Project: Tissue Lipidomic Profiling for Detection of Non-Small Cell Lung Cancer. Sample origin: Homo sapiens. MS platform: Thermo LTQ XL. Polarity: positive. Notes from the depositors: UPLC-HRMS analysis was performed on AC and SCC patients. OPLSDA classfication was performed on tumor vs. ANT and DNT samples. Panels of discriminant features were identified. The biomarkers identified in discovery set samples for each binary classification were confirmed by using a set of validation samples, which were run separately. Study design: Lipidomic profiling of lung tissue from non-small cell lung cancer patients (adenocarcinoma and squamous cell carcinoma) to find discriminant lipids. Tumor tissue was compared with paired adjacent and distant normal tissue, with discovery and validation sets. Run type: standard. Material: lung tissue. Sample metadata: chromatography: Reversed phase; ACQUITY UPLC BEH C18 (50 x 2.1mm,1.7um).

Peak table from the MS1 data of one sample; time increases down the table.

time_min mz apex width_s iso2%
9.62 406.3568 1.2e5 8 -
9.62 186.1852 1.2e5 9 -
9.62 246.1013 1.2e5 89 -
9.62 520.3330 1.1e5 33 -
9.62 180.1019 1.1e5 34 -
9.62 599.5804 8.9e4 20 -
9.62 693.6133 8.4e4 9 -
9.64 383.3311 1.1e5 32 -
9.64 144.0656 1.1e5 72 -
9.64 467.1943 8.4e4 18 -
9.64 162.1026 7.6e4 5 -
9.66 190.0498 1.1e5 32 -
9.66 137.0962 1.1e5 7 -
9.66 660.5774 1.0e5 12 -
9.66 141.0659 1.0e5 26 -
9.66 220.1057 1.0e5 8 -
9.68 121.1247 2.6e5 21 -
9.68 774.6217 2.0e5 104 -
9.68 267.0951 1.4e5 124 -
9.68 200.1645 1.2e5 32 -
9.68 720.6329 9.9e4 12 -
9.68 172.1695 9.6e4 8 -
9.68 379.3014 9.0e4 19 -
9.70 1073.3079 2.6e5 12 70
9.70 521.5125 1.5e5 49 -
9.70 195.1591 1.1e5 48 -
9.70 213.1597 9.7e4 8 -
9.70 285.3345 8.2e4 13 -
9.72 1072.3075 2.3e5 13 -
9.72 848.2712 1.7e5 32 -
9.72 445.2123 1.3e5 69 -
9.72 411.1057 1.2e5 45 -
9.72 131.1625 1.1e5 33 -
9.72 123.0807 1.0e5 12 -
9.72 157.1224 9.1e4 8 -
9.72 453.1676 8.4e4 13 -
9.74 309.0191 1.1e5 13 -
9.74 425.3046 1.1e5 34 -
9.74 651.5674 9.7e4 12 -
9.74 119.0858 8.9e4 9 -
